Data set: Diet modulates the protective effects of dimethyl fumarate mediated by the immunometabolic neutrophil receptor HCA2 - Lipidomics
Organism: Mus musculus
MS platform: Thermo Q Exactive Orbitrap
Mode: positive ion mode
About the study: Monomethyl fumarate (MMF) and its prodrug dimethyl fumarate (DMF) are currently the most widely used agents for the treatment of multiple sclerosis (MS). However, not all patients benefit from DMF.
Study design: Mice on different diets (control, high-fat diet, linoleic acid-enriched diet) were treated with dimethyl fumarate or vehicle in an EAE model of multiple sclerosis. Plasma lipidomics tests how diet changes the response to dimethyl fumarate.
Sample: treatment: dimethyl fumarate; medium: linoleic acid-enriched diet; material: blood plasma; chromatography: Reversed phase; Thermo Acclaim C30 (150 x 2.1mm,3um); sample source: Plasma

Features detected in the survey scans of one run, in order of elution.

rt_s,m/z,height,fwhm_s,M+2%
1418,577.521,5.1e5,12,-
1418,900.805,5.0e5,8,-
1418,786.603,4.7e5,11,-
1418,719.576,4.4e5,11,30
1418,603.536,4.3e5,12,-
1418,684.615,4.3e5,8,-
1418,760.588,4.2e5,11,-
1418,823.761,3.9e5,8,-
1418,930.850,3.8e5,8,-
1418,853.730,3.8e5,50,-
1418,908.780,3.7e5,28,-
1418,712.647,3.6e5,8,-
1418,855.744,3.2e5,12,16
1418,879.745,3.1e5,12,-
1418,829.800,3.1e5,8,-
1418,668.634,2.7e5,8,-
1418,928.835,2.7e5,8,-
1418,926.821,2.5e5,8,-
1418,827.714,2.2e5,61,-
1424,1155.105,4.7e5,10,36
1427,1134.045,2.6e5,10,31
1429,1129.090,4.7e5,11,36
1493,1433.359,2.5e5,11,63
1522,1501.422,6.2e5,11,74
1522,1506.376,3.3e5,11,72
1536,369.352,2.2e6,6,4
1536,695.575,1.3e6,6,27
1536,876.803,1.0e6,6,23
1536,671.575,9.5e5,6,21
1536,690.620,9.0e5,6,28
1536,666.620,7.2e5,6,21
1536,848.772,4.2e5,6,-
1536,874.788,3.8e5,6,-
1536,850.786,2.7e5,6,20
1536,822.756,2.6e5,6,-
1536,712.646,2.5e5,6,-
1536,740.677,2.5e5,6,-
1536,900.805,2.4e5,6,-
1555,1529.452,4.7e5,12,67
1555,1534.406,2.5e5,12,72
1557,1569.484,3.8e5,10,77
1592,1597.516,2.2e5,12,78
1670,695.575,5.4e5,6,19
1670,876.803,5.1e5,6,26
2132,524.522,4.5e5,430,-
2173,786.601,2.2e5,5,-
2179,549.543,2.3e5,876,-
2181,464.465,5.9e5,441,-
2181,492.496,5.4e5,429,-
2181,520.527,2.7e5,427,-
2181,553.557,2.2e5,427,-
2183,580.585,3.6e5,407,-
2183,636.647,2.5e5,359,-
2185,608.616,3.1e5,429,-
2192,552.554,5.2e5,436,-
2204,920.840,1.0e6,9,-
2204,852.853,1.0e6,9,-
2204,634.875,9.6e5,9,-
2204,988.827,9.6e5,9,-
2204,566.887,9.5e5,9,-
2204,716.878,9.1e5,9,-
2204,702.862,8.7e5,9,-
2204,770.849,8.6e5,9,-
2204,784.865,8.4e5,9,-
2204,648.890,8.2e5,9,-
2204,430.913,8.1e5,9,-
2204,838.837,7.9e5,9,-
2204,498.900,7.8e5,9,-
2204,256.299,7.7e5,10,-
2204,1056.815,7.6e5,9,-
2204,906.824,7.6e5,9,-
2204,580.903,7.5e5,10,-
2204,1124.802,7.4e5,9,-
2204,444.928,6.8e5,10,-
2204,512.916,6.8e5,9,-
2204,974.812,6.7e5,9,-
2204,1042.799,6.0e5,9,-
2204,1192.790,5.8e5,9,-
2204,1110.786,4.8e5,9,-
2204,934.856,4.6e5,9,-
2204,1002.844,4.6e5,9,-
2204,1260.776,4.5e5,9,-
2204,866.869,4.5e5,10,-
2204,1070.831,4.0e5,9,-
2204,730.893,3.6e5,9,-
2204,1138.819,3.6e5,9,-
2204,1178.773,3.3e5,9,-
2204,798.881,3.1e5,10,-
2204,1206.808,2.9e5,9,-
2204,1328.764,2.9e5,9,-
2204,662.906,2.7e5,10,-
2204,594.919,2.6e5,10,-
2204,1274.794,2.6e5,9,-
2204,1022.821,2.5e5,8,-
2204,1246.761,2.5e5,9,-
2204,1396.754,2.4e5,9,-
2204,458.944,2.3e5,10,-
2204,526.932,2.2e5,10,-
2204,947.825,2.2e5,9,-
2207,331.045,5.1e5,8,-
2207,353.026,3.4e5,7,-
2207,375.008,2.3e5,7,-
2207,411.094,2.2e5,10,-
